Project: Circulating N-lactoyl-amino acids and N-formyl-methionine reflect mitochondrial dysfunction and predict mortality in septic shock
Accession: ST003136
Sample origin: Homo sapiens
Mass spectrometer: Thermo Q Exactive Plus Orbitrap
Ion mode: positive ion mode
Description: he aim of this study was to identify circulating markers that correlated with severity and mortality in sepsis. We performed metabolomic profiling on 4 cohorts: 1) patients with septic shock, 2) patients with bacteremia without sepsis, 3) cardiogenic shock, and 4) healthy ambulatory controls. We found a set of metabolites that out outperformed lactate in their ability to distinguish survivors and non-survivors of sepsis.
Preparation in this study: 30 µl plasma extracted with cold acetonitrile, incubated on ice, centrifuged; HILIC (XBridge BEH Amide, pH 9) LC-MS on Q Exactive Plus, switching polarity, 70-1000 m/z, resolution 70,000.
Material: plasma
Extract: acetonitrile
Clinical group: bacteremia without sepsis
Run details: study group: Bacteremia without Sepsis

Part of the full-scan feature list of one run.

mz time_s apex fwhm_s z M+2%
176.103 381 4.1e5 8 - -
159.076 381 3.8e5 7 - -
187.071 381 3.4e5 6 - -
165.051 381 3.3e5 8 1 13
318.129 381 2.6e5 8 - -
217.155 381 2.4e5 6 - -
162.076 381 2.1e5 28 - -
346.009 381 1.9e5 6 - -
159.113 381 1.6e5 7 - -
332.145 381 1.5e5 8 - -
278.124 381 1.3e5 5 - -
185.032 381 1.2e5 7 - -
81.045 381 1.2e5 23 - -
227.064 381 1.2e5 5 - -
126.103 381 1.1e5 11 - -
264.090 381 9.1e4 10 - -
256.300 381 8.9e4 22 - -
249.119 381 8.7e4 7 - -
263.088 381 7.9e4 6 - -
122.071 381 6.9e4 20 - -
309.129 381 6.5e4 6 - -
214.059 381 6.5e4 5 - -
98.060 381 5.5e4 21 - -
182.081 381 5.5e4 5 - -
204.123 381 5.5e4 22 - -
367.121 381 4.9e4 6 - -
338.165 381 4.5e4 7 - -
124.024 381 4.4e4 7 - -
138.066 381 4.4e4 20 - -
224.095 381 4.1e4 18 - -
129.066 382 4.8e5 17 - -
447.106 382 1.7e5 6 - -
359.124 382 1.4e5 12 - -
157.074 382 1.3e5 12 - -
170.086 382 1.1e5 12 - -
469.089 382 8.1e4 5 - -
195.088 382 4.8e4 20 - -
161.128 382 3.7e4 9 - -
501.199 382 3.7e4 9 - -
263.124 383 6.1e5 9 - -
392.116 383 1.8e5 10 - -
162.112 386 7.9e5 23 - -
124.087 386 4.0e5 22 - -
257.074 386 2.9e5 15 1 -
279.056 386 1.1e5 6 - -
232.129 386 1.1e5 6 - -
508.173 386 9.0e4 9 - -
257.062 386 9.0e4 9 - -
395.116 386 8.6e4 9 - -
430.161 386 8.2e4 11 - -
301.038 386 7.8e4 6 - -
153.158 386 7.8e4 21 - -
93.045 386 5.9e4 12 - -
246.079 386 5.7e4 12 - -
145.134 386 4.7e4 12 - -
446.846 386 4.7e4 5 - -
780.551 386 4.2e4 7 - -
279.044 386 3.6e4 5 - -
266.923 386 3.4e4 5 - -
229.130 386 3.3e4 6 - -
349.110 387 1.1e5 6 - -
191.066 387 1.0e5 11 - -
399.127 387 7.9e4 9 - -
184.920 387 5.4e4 7 - -
89.042 387 4.4e4 10 - -
290.884 387 4.4e4 6 - -
375.099 387 3.9e4 10 - -
151.070 387 3.5e4 10 - -
145.097 390 2.0e5 7 - -
286.916 390 1.3e5 4 - -
368.002 390 5.2e4 6 - -
342.016 390 3.4e4 7 - -
365.203 391 5.7e5 7 1 -
102.055 391 3.5e5 15 - -
306.852 391 3.3e5 7 - -
346.020 391 2.9e5 7 - -
111.055 391 2.3e5 22 - -
371.187 391 1.7e5 10 - -
371.223 391 1.6e5 7 - -
171.076 391 1.5e5 45 - -
375.187 391 1.4e5 7 - -
337.153 391 1.2e5 11 - -
286.103 391 1.2e5 6 - -
88.039 391 1.1e5 13 - -
97.040 391 1.1e5 22 - -
426.801 391 1.1e5 7 - -
108.056 391 8.9e4 20 - -
144.102 391 8.6e4 21 - -
166.916 391 7.5e4 9 - -
96.044 391 7.2e4 21 - -
136.062 391 6.6e4 20 - -
299.135 391 5.8e4 15 - -
98.071 391 5.7e4 18 - -
216.134 391 4.8e4 7 - -
175.108 391 4.7e4 10 - -
243.134 391 4.6e4 11 - -
115.070 391 4.4e4 17 - -
117.074 391 4.3e4 14 - -
178.090 391 4.2e4 10 - -
374.129 391 4.0e4 7 - -
